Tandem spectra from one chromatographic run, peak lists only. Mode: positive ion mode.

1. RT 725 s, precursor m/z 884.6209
116.072=126
124.076=101
150.979=113
206.898=113
207.101=98
217.094=113
300.166=127
322.652=115
338.159=98
374.156=140
375.156=190
392.174=204
393.174=110
398.117=105
407.228=105
439.156=101
448.226=122
449.247=332
670.593=155
691.511=101
769.688=103
884.619=1000

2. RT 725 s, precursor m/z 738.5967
127.086=98
175.151=91
237.109=86
248.144=85
279.134=92
281.116=99
363.263=256
374.994=99
381.273=119
391.257=171
511.381=105
521.393=233
522.406=152
537.542=98
555.475=102
625.453=92
650.845=91
668.595=114
670.608=1000
671.614=614
672.622=178
735.584=283

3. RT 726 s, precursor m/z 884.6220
114.070=72
115.091=86
151.096=75
221.102=78
301.183=80
309.229=77
311.274=72
337.133=123
342.866=78
344.270=72
353.161=126
355.169=76
374.157=113
375.162=85
392.174=134
394.176=86
432.227=74
448.230=148
449.235=113
555.480=85
745.488=76
884.622=1000

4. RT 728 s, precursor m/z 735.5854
184.073=365
231.154=110
233.133=289
251.146=135
303.118=103
315.147=104
391.258=622
392.257=254
394.709=109
409.273=310
410.274=158
493.399=193
521.393=821
522.399=177
540.407=177
606.457=113
623.461=272
651.531=113
670.609=1000
671.614=290
672.616=141
735.581=351

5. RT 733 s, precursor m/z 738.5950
138.105=115
184.073=140
191.025=132
233.026=121
241.053=146
391.256=237
392.264=241
409.266=211
413.195=123
440.152=117
479.797=136
480.353=158
494.406=134
515.160=123
521.402=158
522.404=150
623.447=134
649.041=128
670.613=1000
671.613=476
672.617=152
736.564=113

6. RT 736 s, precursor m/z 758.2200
119.092=146
168.057=240
184.073=1000
239.096=380
295.099=146
299.061=431
300.059=199
301.057=226
319.205=135
355.069=185
359.028=437
360.031=255
361.034=148
415.036=156
429.087=195
430.099=150
503.104=160
593.545=156
645.434=135
690.502=162
696.622=199
756.559=148

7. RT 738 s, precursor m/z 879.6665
116.074=133
116.096=142
197.089=147
237.076=123
248.777=121
257.170=144
330.166=165
356.155=160
374.160=583
375.162=298
392.169=1000
393.174=249
413.902=118
436.905=119
448.236=339
504.299=135
601.401=139
691.498=154
796.536=119
876.595=232
877.614=182
879.660=139

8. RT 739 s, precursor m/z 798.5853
124.934=189
135.043=226
145.998=192
181.048=214
184.079=384
194.996=176
233.018=182
237.082=233
279.089=220
281.065=299
328.891=195
348.212=261
390.785=176
396.278=204
551.489=176
668.603=179
670.610=547
671.618=208
686.460=192
758.512=271
796.514=705
798.580=1000

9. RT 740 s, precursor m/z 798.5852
145.087=160
184.072=403
194.999=129
288.189=121
293.103=135
331.109=141
348.144=145
363.209=145
381.238=131
415.084=127
437.286=183
459.260=119
550.408=121
669.544=143
670.599=326
670.691=145
671.610=170
757.517=141
796.517=343
796.571=158
796.582=172
798.584=1000

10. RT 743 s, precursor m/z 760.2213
83.056=130
109.008=128
167.052=266
184.074=1000
201.871=136
226.951=195
239.092=290
299.061=793
300.061=292
301.065=254
344.978=229
355.073=227
394.007=128
415.886=138
430.079=172
464.815=130
488.940=130
504.107=170
644.584=148
719.466=138
757.565=203
758.582=207

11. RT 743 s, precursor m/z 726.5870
82.077=158
137.098=139
164.007=238
181.044=248
209.076=332
221.184=141
235.055=240
236.070=152
253.069=1000
263.241=152
277.011=152
309.133=248
327.139=527
339.288=180
361.286=156
441.230=276
446.090=146
670.610=206
671.605=169
681.480=295
682.484=257
724.522=148

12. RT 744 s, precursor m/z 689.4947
46.033=105
90.976=117
152.853=109
158.969=114
165.115=115
169.046=121
216.918=219
233.019=166
241.066=311
264.266=1000
265.270=309
316.889=110
349.348=131
428.823=141
454.081=115
465.269=107
563.623=105
577.370=151
578.361=199
579.384=131
612.603=105
689.493=352

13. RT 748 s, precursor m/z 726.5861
80.945=72
163.076=118
164.010=149
181.050=293
191.070=89
207.069=191
209.080=182
223.841=86
226.954=70
230.148=71
235.060=202
253.070=1000
271.083=141
309.131=177
327.136=152
337.271=80
339.284=121
666.470=119
668.492=71
670.608=130
671.611=84
726.576=107

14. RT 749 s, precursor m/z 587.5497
142.055=108
162.054=176
169.085=144
184.888=117
195.969=115
218.923=113
225.952=137
237.103=122
261.101=142
349.044=113
366.124=104
375.190=110
381.008=117
393.873=106
449.247=108
461.252=140
461.320=104
473.932=151
495.963=140
542.541=133
550.137=117
587.548=1000

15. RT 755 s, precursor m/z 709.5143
181.086=94
217.123=95
304.154=91
305.156=175
438.203=104
439.206=203
495.266=617
496.266=140
498.303=104
551.326=1000
552.328=476
553.318=150
607.390=939
608.395=315
609.401=156
639.496=156
640.538=102
663.453=914
664.454=501
665.459=124
705.519=433
706.518=261

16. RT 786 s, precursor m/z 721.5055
109.110=143
111.060=127
164.006=612
176.062=119
184.072=1000
185.077=123
216.924=151
226.950=166
233.021=114
245.225=141
279.273=123
402.651=133
417.233=123
437.204=117
463.064=115
578.510=133
581.475=139
584.542=115
601.511=123
649.734=117
681.482=305
682.484=205

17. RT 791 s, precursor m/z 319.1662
96.093=90
133.073=105
151.121=103
166.092=86
204.137=86
213.112=347
214.080=101
214.120=97
218.091=89
222.093=84
236.106=155
237.118=119
238.110=111
260.105=94
261.110=97
263.119=81
278.143=128
282.892=93
292.158=91
301.131=155
317.322=84
319.166=1000

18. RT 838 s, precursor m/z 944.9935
136.059=796
284.257=784
298.707=796
377.141=432
511.502=420
599.671=420
604.676=489
624.829=557
652.062=420
711.691=477
714.047=489
720.633=568
796.914=432
817.949=443
818.825=432
838.728=568
853.740=546
883.891=625
886.890=489
892.208=443
940.904=466
945.001=1000

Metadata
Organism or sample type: Homo sapiens
Mass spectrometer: maXis
Material: sputum
Method: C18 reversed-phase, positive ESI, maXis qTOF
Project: Cross Sectional CF Sputum Samples
Keywords: cystic fibrosis, sputum
